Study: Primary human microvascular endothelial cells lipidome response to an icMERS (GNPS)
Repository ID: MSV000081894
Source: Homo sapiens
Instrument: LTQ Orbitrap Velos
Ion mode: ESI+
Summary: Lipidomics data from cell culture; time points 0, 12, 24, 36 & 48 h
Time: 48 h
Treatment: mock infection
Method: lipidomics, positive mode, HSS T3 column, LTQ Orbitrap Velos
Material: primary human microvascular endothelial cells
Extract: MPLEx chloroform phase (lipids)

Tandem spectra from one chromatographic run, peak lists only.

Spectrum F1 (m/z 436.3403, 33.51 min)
strong (>30%): 391.2538
medium (5-30%): 418.4276
weak (<5%): 419.3696 380.2518 378.3792 296.3142 381.2890 404.4498

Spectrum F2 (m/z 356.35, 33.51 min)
strong (>30%): 356.3516 338.3411
medium (5-30%): 282.2787
weak (<5%): 314.3401 328.3555 326.3400 295.2997 270.3128 296.3306 282.3135 284.3310 296.2954 243.2515 97.1008 111.1163 310.3510 312.3294 219.8133 294.7795 154.0334

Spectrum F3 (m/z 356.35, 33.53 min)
strong (>30%): 338.3690 356.3527
medium (5-30%): 339.3333 282.3296 296.3010
weak (<5%): 284.3224 295.2432 321.2975 301.3577 297.2303 227.1839 300.3245 243.2844 170.1536 286.0888 123.1279 268.1893 273.2766

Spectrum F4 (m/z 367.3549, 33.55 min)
strong (>30%): 349.3167 367.3498
medium (5-30%): 331.3292 311.2488 309.3499 123.0851 137.0993 350.3129 339.2937 111.1136 181.1558 283.3038 109.0693 340.4066
weak (<5%): 291.3632 205.1385 165.1606 97.0784 297.2626 163.1936 151.1236 125.1673

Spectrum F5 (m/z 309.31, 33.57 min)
strong (>30%): 309.3103
medium (5-30%): 291.2359 123.0768 109.1415 151.1962 95.0594
weak (<5%): 251.2633 277.2278 225.2766 273.2748 81.0085 179.1895 253.1777 99.0824 249.1665 207.1759 139.1174 169.1394 292.2959 193.2204 184.2384 240.2374

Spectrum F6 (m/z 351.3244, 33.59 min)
strong (>30%): 137.1323 109.1009 123.1166 351.3232 183.1376 95.0851 333.3148 151.1479 97.1007 111.1165
medium (5-30%): 165.1637 113.0594 165.1269 141.0909 179.1792 179.1428 207.1741 249.2214 197.1533 315.3046 221.1896 137.0960

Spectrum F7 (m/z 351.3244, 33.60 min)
strong (>30%): 333.3329
medium (5-30%): 207.1889 267.2683 315.3163 239.1748 253.2461 165.1581 249.2555 183.1584 221.1885 281.2821 197.1458 137.1470 225.1875 295.2378 179.1700
weak (<5%): 193.2422 235.2359 211.1703 109.0981 333.9652 263.2390

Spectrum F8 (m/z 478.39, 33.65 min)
strong (>30%): 460.5337 461.4273
medium (5-30%): 459.5531 300.3288 423.4072
weak (<5%): 433.5294 422.3749 415.4193 391.3990 320.3047 421.4367 295.2068 361.3943 338.4139 443.3960 365.3055 123.1425 249.1176 335.2357 447.4467 350.3984 390.4662

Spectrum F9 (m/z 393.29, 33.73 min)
strong (>30%): 376.2867 375.3253 335.3650 281.1761 149.0361
medium (5-30%): 280.1519 150.0273 151.0620 113.1362 109.0890 263.0804 337.3479 357.4395 123.1627 114.0888 167.0746 169.1043 165.1688 347.4290 137.1597 279.1527 333.3291

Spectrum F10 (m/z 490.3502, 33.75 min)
strong (>30%): 473.3479
medium (5-30%): 455.2894 329.1657 273.1204 378.2564 151.1574
weak (<5%): 471.7690 434.3962 432.3672 324.3412 454.3230 474.4267 430.0878 406.3997 427.2899 417.4068 305.2469 431.2523 458.2459 445.3947 360.3433 251.2354

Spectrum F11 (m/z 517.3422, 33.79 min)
strong (>30%): 461.2437
medium (5-30%): 499.3594 443.3576 405.1839
weak (<5%): 387.1977 459.3945 474.3694 500.3903 431.4771

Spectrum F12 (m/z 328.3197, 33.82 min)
strong (>30%): 328.3201 298.3097
weak (<5%): 310.3100 280.2991 270.3152 285.2974 284.3295

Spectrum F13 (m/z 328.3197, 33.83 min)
strong (>30%): 298.3392
medium (5-30%): 310.3453 311.3022
weak (<5%): 299.2748 280.2575 240.2527 212.2481 252.7433 226.2034

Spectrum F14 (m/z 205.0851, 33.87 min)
strong (>30%): 149.0101
medium (5-30%): 135.1739 187.1134 163.1336 205.0832
weak (<5%): 159.1479 131.0224 177.1803 145.1192 195.2347 95.0119 109.0864

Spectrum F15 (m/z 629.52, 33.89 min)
strong (>30%): 518.4561 517.5186
medium (5-30%): 476.4630 475.4888 543.5042 431.3889
weak (<5%): 363.3354 615.5693 558.5017 487.4380 364.3077 612.4771 501.4606 342.3572 519.1031 611.5925 341.3648 461.3484 389.3470

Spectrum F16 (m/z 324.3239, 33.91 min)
strong (>30%): 307.2836 289.2543 257.2782
medium (5-30%): 69.0718 137.0865 280.1399 123.1002 293.2270 269.1683 308.3563 283.3521 135.1184 165.1248 149.1375 163.1754 205.2164 267.3149 279.1870
weak (<5%): 290.2539 139.1194 109.1314 125.1343

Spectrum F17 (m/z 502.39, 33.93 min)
strong (>30%): 485.4242
medium (5-30%): 484.7152
weak (<5%): 446.2941 390.3846 467.4662

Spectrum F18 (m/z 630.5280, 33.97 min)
strong (>30%): 630.5286
medium (5-30%): 518.4037 519.4070
weak (<5%): 476.4051 475.3988 477.4095 363.2737 615.5063 364.2793 501.4139

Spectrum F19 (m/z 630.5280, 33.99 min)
strong (>30%): 518.5008 519.4585
medium (5-30%): 476.5193 475.4987 477.5080
weak (<5%): 615.6257 364.3359 363.3069 616.5865 558.5802 501.5361 502.4916 520.2173 559.5516

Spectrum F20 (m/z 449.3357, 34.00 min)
strong (>30%): 431.4088
medium (5-30%): 419.3419 413.4413 123.1212 391.4211 389.3372 393.3205 151.1474 109.1409 392.3469 432.4205 165.1049
weak (<5%): 193.0781 125.1398 137.1646 430.4383 376.3474 111.1495 233.2177 181.1444 375.4167 336.3488

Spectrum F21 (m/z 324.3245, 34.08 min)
strong (>30%): 279.0789 307.3388 282.2993 289.3515
medium (5-30%): 306.2248 240.2296 111.1205 268.2638 226.2730 135.1122 212.2540 198.1395
weak (<5%): 149.1643 80.9368 269.1798 283.3422 255.2313 308.3401 293.2424 181.1472 280.0039 125.1512

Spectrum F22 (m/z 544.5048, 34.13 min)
strong (>30%): 432.3784 405.3800
medium (5-30%): 488.3353 433.3856 489.3658 527.4364 526.4390 431.5265 406.4814 140.1850
weak (<5%): 293.3026 487.4191 501.4435 457.5071 509.4506 499.5193 484.3992 486.3868 319.2671

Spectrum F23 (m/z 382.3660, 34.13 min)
strong (>30%): 354.3723 382.3680
medium (5-30%): 323.3301 282.3149 364.3514
weak (<5%): 116.0702 322.3455 340.3560 95.0850 336.3619 312.3249 109.1008 123.1167 97.1006 352.3566 284.2947 111.1167

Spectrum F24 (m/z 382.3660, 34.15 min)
strong (>30%): 354.3841
medium (5-30%): 364.3706
weak (<5%): 323.3710 324.3370 365.3391 282.3216 340.3974 284.3383 116.1327 355.3400 352.3932 346.3452 327.1117

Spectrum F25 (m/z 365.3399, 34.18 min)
strong (>30%): 109.1009 365.3445 123.1165 113.0594 137.1323 95.0850 151.1478 111.1165 97.1007 155.1064 137.0960 347.3327
medium (5-30%): 123.0800 165.1637 121.1009 151.1114 111.0799 135.1164 149.1320 179.1427 320.2957 165.1266

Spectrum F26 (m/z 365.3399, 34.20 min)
strong (>30%): 347.3634
medium (5-30%): 295.2875 281.2776 329.3012 267.2356 239.1932 225.2252 197.2276 253.3143 291.3552 211.1845 165.1695 307.3513 249.3121 155.1317 193.2047 109.1298 179.1904 289.3112 235.2644 207.1793 169.2083

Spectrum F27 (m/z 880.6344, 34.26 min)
strong (>30%): 227.1579
medium (5-30%): 863.6190 255.1971
weak (<5%): 487.3387 199.1409 531.3839 359.2394 862.4843 793.5748 271.1669 681.5627 381.2811

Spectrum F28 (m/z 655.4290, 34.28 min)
strong (>30%): 638.3948 637.5650 599.3662 543.4924
medium (5-30%): 597.5168 529.4047 610.5930 595.6580 328.2825 646.9056 592.6175 281.3033 475.5045 623.6310 329.3363 537.3682 485.2874 636.6708 625.4830 575.0544 609.6587 227.2669

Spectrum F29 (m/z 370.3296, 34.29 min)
strong (>30%): 352.3534
medium (5-30%): 334.3588 328.3640 323.3811
weak (<5%): 335.3274 353.3173 324.3388 95.1093 109.0942 123.1412 81.0688 339.3442 296.3605 305.3570 244.1686 83.0882 314.2173 316.2949

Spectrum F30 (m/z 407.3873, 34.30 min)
strong (>30%): 123.1165 109.1008 95.0850 137.1322
medium (5-30%): 151.1476 97.1006 111.1164 389.3883 121.1007 149.1322 365.3769 107.0851 165.1636 163.1477 99.0799 177.1636 135.1159 136.9724 349.3461 139.1116 111.0800 137.0957

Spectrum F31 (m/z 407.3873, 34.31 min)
strong (>30%): 389.3844
medium (5-30%): 295.1289 123.1110 349.3611 371.4104 109.0831 351.1789 151.1651 137.1171
weak (<5%): 390.3283 205.2170 191.1767 277.2874 365.4179 111.1115 179.2150 263.3218 233.2747 207.2064 275.3096 182.9555 323.2373

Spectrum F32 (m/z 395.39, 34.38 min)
strong (>30%): 377.3313
medium (5-30%): 359.3506 151.1150 123.0783 351.3441 109.0809 191.1468 335.3666 137.1611 165.1919 233.2011 193.1814 97.1150 125.1432 354.4322 267.2818 339.3673
weak (<5%): 207.2075 378.3029 253.1722 95.0664 179.1394

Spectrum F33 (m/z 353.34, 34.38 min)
strong (>30%): 353.3349 109.1009 149.1321 123.1166 97.1007 111.1165 151.1478 95.0850 191.1791 125.0958
medium (5-30%): 335.3313 137.1324 121.1008 125.1322 317.3200 135.1167 107.0852 163.1479 165.1634 167.1426 127.1115 139.1120

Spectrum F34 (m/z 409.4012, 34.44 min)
strong (>30%): 391.3819 353.2952
medium (5-30%): 123.1214 373.3775 151.1359 165.1587 392.3749 137.1620 109.0945 125.1588 349.3504 354.3659 193.1553 97.0850 233.2309 207.2438
weak (<5%): 367.4268 335.2974 297.1392 307.3229 265.2541 139.1810

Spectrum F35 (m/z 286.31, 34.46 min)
strong (>30%): 268.2893 269.2869
medium (5-30%): 226.1921 231.1628 135.0704 245.1311
weak (<5%): 244.2033

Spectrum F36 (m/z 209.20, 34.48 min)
strong (>30%): 149.0485 191.1941 167.0637
medium (5-30%): 139.1598
weak (<5%): 151.1643 181.2180 165.1577 95.0846 168.1664 164.1666

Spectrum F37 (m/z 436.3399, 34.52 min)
strong (>30%): 391.2417
medium (5-30%): 418.3870
weak (<5%): 419.4292 378.4263 391.9084 380.4205 389.6637 404.4988 154.1882 113.1174 279.2601

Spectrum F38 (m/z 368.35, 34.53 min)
strong (>30%): 368.3539
medium (5-30%): 350.3408 298.3098 340.3567 310.3097 282.3152 326.3412
weak (<5%): 323.3297 270.3136 322.3455 97.1008 109.1008 111.1160 311.2928 123.1165 353.2089 137.1318 114.0908 95.0851 106.0858 129.0909 294.3153

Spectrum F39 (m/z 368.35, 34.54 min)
strong (>30%): 350.3120 340.3335
medium (5-30%): 298.2969 326.3071 351.3204 332.3011
weak (<5%): 323.3747 312.2469 324.3212 311.3173 111.0446 292.3139 322.2797 294.3302 123.1227 109.1375 308.3721 327.1792 341.2695 95.1183 337.3616 284.2540

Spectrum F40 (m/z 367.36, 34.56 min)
strong (>30%): 349.3515 367.3623
medium (5-30%): 331.3377 309.3294 123.0977 137.0976 311.2439 350.4021 181.1219 191.1960 95.1222 109.1486 291.2585 205.1918 163.2068
weak (<5%): 125.1346 151.1022 165.0904 97.1172 177.1150 283.2648 297.3360

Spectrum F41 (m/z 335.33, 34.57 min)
strong (>30%): 335.3333
medium (5-30%): 123.1166 109.1008 167.1426 111.1164 317.3202 191.1790 95.0851 125.0959 97.1007
weak (<5%): 149.1319 137.1323 121.1010 107.0854 151.1482 163.1468 125.1321 97.0643 139.1114 177.1627 233.2267 165.1635

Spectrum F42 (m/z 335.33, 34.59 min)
strong (>30%): 317.3140
medium (5-30%): 167.1346 191.1604 123.1380 233.2826 109.0858 177.1577 151.1506 85.1035 209.2529 318.1706 247.2748 179.1977 223.1376 195.1904 291.3542 135.1195
weak (<5%): 279.2676 289.2668 251.2894 181.0288 261.2385

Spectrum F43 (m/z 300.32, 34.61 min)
strong (>30%): 282.2839 283.1846
medium (5-30%): 244.1900 140.1365 239.9817 263.7618 272.2730

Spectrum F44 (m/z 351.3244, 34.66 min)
strong (>30%): 137.1322 123.1165 183.1376 109.1008 351.3227 333.3142 95.0850 151.1478 97.1007 141.0907 113.0593 165.1270 111.1165
medium (5-30%): 179.1789 165.1635 179.1427 249.2211 207.1736 221.1897 137.0958 315.3033 197.1534

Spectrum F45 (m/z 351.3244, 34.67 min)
strong (>30%): 333.3168
medium (5-30%): 267.2603 305.3226 207.1900 315.2954 253.2369 239.2290 249.1907 225.2001 183.1396 295.2560 123.1614 281.3071 221.2366 165.1527 211.1538 197.1505 179.1427 137.1225 151.1458 193.1860
weak (<5%): 109.0918

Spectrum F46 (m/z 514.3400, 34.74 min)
strong (>30%): 514.3431 458.2809
medium (5-30%): 402.2180
weak (<5%): 252.1141 393.3458 326.1873 308.1770 441.2525

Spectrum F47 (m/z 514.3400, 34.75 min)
strong (>30%): 458.2852
medium (5-30%): 402.2541 459.2403
weak (<5%): 497.4384 496.5243 403.2727 441.2052 451.1566

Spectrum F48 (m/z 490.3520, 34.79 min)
strong (>30%): 473.3804
medium (5-30%): 455.3148 329.1686 151.1887 471.7834 378.3584
weak (<5%): 433.4900 434.4373 430.4515 427.2650 474.3908 454.4085 431.3731 445.5200 346.3913 306.2953 272.9057 388.3757 206.2485 360.3499 417.5120

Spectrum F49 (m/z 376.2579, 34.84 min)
strong (>30%): 208.1087 358.2781 207.1470 264.1754 359.1808 263.2169
medium (5-30%): 320.2975 293.3263 321.2244 302.2585 341.3296 157.1299 99.1329 294.2414

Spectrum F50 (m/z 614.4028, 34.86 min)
strong (>30%): 597.4454
medium (5-30%): 596.7965 579.4730 475.4270
weak (<5%): 491.2615 502.4773 598.6833 505.3957

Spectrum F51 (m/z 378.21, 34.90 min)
strong (>30%): 360.3269 361.2831
medium (5-30%): 322.3311 196.2371 123.1349 320.2817 99.0747 193.2390 346.3957 141.1481 111.1043 343.2524 109.0547 171.0356 363.4131 231.2860 321.2830 315.3188 273.9396 318.3769 115.1396 248.1628

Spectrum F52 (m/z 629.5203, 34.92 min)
strong (>30%): 629.5218 517.3964
medium (5-30%): 431.3359 543.4606 475.3989
weak (<5%): 487.3983 461.3342 614.4984 363.2734 500.4057 557.4761 364.2813 444.3447 556.4697 573.4602 555.4608 388.2824 362.2658

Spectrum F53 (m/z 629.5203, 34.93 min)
strong (>30%): 517.3839
medium (5-30%): 431.3395 543.4930 487.4000 461.3232
weak (<5%): 518.3540 364.3026 475.3837 599.5165 573.4619 476.4842 500.4442 614.5974

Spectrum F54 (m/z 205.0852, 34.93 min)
strong (>30%): 205.0888 149.1310 135.1149

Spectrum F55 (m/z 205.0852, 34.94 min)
strong (>30%): 149.0539
medium (5-30%): 135.1388 187.1902 163.1641 147.0958
weak (<5%): 135.9027 187.8054 162.1449 151.9761 83.0644

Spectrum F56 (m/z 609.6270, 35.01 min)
strong (>30%): 312.3643 553.4260 591.5389
medium (5-30%): 355.0724 592.6193 598.1035 554.3575 552.7636 551.4955 564.6088 593.5775 227.1824 549.5928
weak (<5%): 574.6059 546.6064 507.7970 365.3544 522.5658 599.0089 573.7001 492.0131 497.4547

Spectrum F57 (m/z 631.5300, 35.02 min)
strong (>30%): 631.5302
medium (5-30%): 518.4012 519.4044 476.4036
weak (<5%): 432.3388 433.3422 475.3981 477.4073 544.4643 517.3953 431.3358 545.4658 364.2785 558.4811 616.5082 363.2737 615.5055 502.4150 630.0261 462.3364 629.9302 501.4095

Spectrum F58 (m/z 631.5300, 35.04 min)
strong (>30%): 518.4791 519.3927
medium (5-30%): 517.5062 432.3986 476.4314 544.4725 545.4742
weak (<5%): 431.4311 433.3598 475.4337 488.4332 477.4491 462.3331 489.4978 364.3057 365.3605 615.5450 363.3039 543.5120 501.4887 616.5175 600.5742

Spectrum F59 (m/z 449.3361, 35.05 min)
strong (>30%): 431.4416
medium (5-30%): 419.4732 123.1443 413.4514 389.4111 165.2047
weak (<5%): 432.4723 393.3695 151.1427 403.4844 109.0250 421.4720 193.2491 309.3626 291.3380 365.1706 347.3792 137.1509 125.1235 305.3382 221.2600 351.3747

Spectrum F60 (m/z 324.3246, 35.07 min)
strong (>30%): 324.3230
medium (5-30%): 279.1223 307.2951 289.3053
weak (<5%): 306.2725 282.3189 240.2898 254.2569 198.1928 111.0488 109.1499 149.1286 156.0927 139.1086 219.2642 266.3194 83.0486 283.1154 209.1744 265.2169 179.0426

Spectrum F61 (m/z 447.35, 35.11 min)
strong (>30%): 429.4168 289.1496 141.1667
medium (5-30%): 307.2094 391.4642 85.1104 430.4288 99.0808 390.8035 389.4662 149.1244 370.3224 321.2951 193.2269 123.1018 179.2298 349.4322 151.1403 401.4421 431.2461 277.2807 288.0357

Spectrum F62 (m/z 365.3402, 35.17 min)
strong (>30%): 113.0593 123.1165 109.1008 365.3395 137.1322 151.1478 95.0850 155.1063 137.0959 347.3300 123.0802 127.0750 165.1635 97.1007 111.1164
medium (5-30%): 179.1428 141.0907 165.1270 319.3352 151.1112 169.1218 179.1788

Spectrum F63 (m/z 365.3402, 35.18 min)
strong (>30%): 347.3543 319.3500
medium (5-30%): 281.2509 239.1902 225.1696 295.2907 253.2238 197.1844 211.1643 309.2711 267.2499 291.3038 329.3790 183.1547 123.1085 169.1567 151.1554 207.1884 137.1121 193.1866 179.2141 165.1961
